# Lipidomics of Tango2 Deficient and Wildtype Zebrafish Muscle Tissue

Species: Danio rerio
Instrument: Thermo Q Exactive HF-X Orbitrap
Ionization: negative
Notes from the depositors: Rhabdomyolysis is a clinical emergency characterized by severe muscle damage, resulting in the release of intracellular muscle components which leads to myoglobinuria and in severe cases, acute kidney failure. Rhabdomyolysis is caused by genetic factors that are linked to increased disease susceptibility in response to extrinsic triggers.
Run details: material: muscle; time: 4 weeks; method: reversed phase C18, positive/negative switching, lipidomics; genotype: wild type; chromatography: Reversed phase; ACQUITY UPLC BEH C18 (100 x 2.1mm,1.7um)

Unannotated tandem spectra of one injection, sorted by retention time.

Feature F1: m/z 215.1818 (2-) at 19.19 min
    122.8935|28
    125.8725|1000
    126.8803|75
    157.8626|279
    170.8702|40
    182.8585|102
    194.9878|38

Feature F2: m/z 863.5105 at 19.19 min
    162.1059|223
    162.1230|198
    181.0372|256
    187.0143|264
    193.0106|250
    213.0147|598
    219.0088|1000
    228.8768|197
    445.9177|220
    449.4792|242
    652.0511|268

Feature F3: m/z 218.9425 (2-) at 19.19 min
    61.9872|404
    127.8694|237
    129.8668|557
    160.8421|545
    170.9872|217
    172.8829|210
    174.9896|1000
    175.0369|276
    184.8761|275
    198.9823|449
    198.9996|368
    201.8346|712
    201.8803|235
    202.8858|331

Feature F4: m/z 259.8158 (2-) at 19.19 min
    217.8504|27
    218.0773|63
    221.8424|1000
    223.8394|624
    259.8173|26

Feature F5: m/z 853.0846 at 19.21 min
    105.9801|167
    164.0548|155
    180.2006|169
    213.0156|186
    218.1735|893
    293.8438|151
    461.7753|158
    651.3068|162
    853.0889|1000

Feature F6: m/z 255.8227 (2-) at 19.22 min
    219.8454|1000

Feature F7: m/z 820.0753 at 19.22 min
    88.0564|169
    99.9843|150
    164.1024|161
    218.1283|996
    240.9505|190
    272.7330|159
    820.0808|1000

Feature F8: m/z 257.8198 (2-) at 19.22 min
    219.8455|452
    221.8425|1000
    257.8199|21

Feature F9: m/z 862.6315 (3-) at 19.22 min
    701.5547|1000

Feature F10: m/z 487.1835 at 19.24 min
    60.9387|70
    73.0397|562
    85.0399|55
    147.8479|28
    173.0584|95
    215.0533|420
    215.0782|28
    259.1066|1000
    268.1064|29
    279.9388|28
    487.1833|823

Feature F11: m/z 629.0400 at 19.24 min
    219.0586|15
    219.1073|64
    609.0346|30
    629.0391|1000

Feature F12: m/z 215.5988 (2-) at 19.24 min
    125.8725|1000
    126.8803|81
    157.8625|290
    170.8702|40
    182.8607|26
